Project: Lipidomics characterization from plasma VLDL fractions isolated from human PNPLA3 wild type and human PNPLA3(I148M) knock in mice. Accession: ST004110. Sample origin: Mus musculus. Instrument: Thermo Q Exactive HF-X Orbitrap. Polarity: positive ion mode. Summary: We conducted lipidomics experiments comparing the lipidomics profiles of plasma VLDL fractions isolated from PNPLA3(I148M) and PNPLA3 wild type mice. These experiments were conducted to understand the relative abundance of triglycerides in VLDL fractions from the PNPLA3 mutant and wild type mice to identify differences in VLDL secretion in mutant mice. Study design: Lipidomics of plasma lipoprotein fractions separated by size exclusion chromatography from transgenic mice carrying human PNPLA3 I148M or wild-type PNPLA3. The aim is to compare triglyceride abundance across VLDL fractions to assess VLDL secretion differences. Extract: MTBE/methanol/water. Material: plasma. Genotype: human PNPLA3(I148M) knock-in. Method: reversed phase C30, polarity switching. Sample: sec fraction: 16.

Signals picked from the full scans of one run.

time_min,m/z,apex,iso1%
4.66,487.4836,1.1e5,-
4.79,270.3154,2.1e5,-
4.79,650.4394,1.6e5,-
5.03,325.2711,2.9e5,-
5.23,261.0658,3.7e5,-
5.23,432.2806,2.6e5,-
5.23,228.0076,2.1e5,-
5.23,256.0869,1.7e5,-
5.26,347.3157,9.6e4,-
5.54,261.0659,4.6e5,-
5.54,388.2544,3.7e5,-
5.54,432.2807,3.2e5,-
5.54,371.2770,2.5e5,-
5.54,443.3346,2.4e5,-
5.54,228.0076,2.3e5,-
5.54,256.0867,2.0e5,-
5.54,266.2228,2.0e5,-
5.54,201.0084,2.0e5,-
5.54,487.3611,2.0e5,-
5.54,476.3069,1.8e5,-
5.54,224.0118,1.8e5,-
5.54,520.3335,1.5e5,-
5.54,327.2020,1.4e5,-
5.54,207.1494,1.2e5,-
5.54,457.3502,1.2e5,-
5.54,429.3189,1.2e5,-
5.54,531.3875,1.0e5,-
5.54,243.0195,1.0e5,-
5.54,238.1914,9.8e4,-
5.63,431.3844,2.0e5,-
5.73,228.0075,1.1e5,-
6.07,520.4211,1.3e5,-
6.09,367.2819,1.2e5,-
6.14,339.2870,4.7e5,27
6.15,628.1953,2.4e5,62
6.15,476.3948,1.4e5,-
6.15,317.3050,1.3e5,-
6.27,220.9346,1.1e5,-
6.54,517.2567,9.9e4,-
6.55,406.3291,4.0e5,-
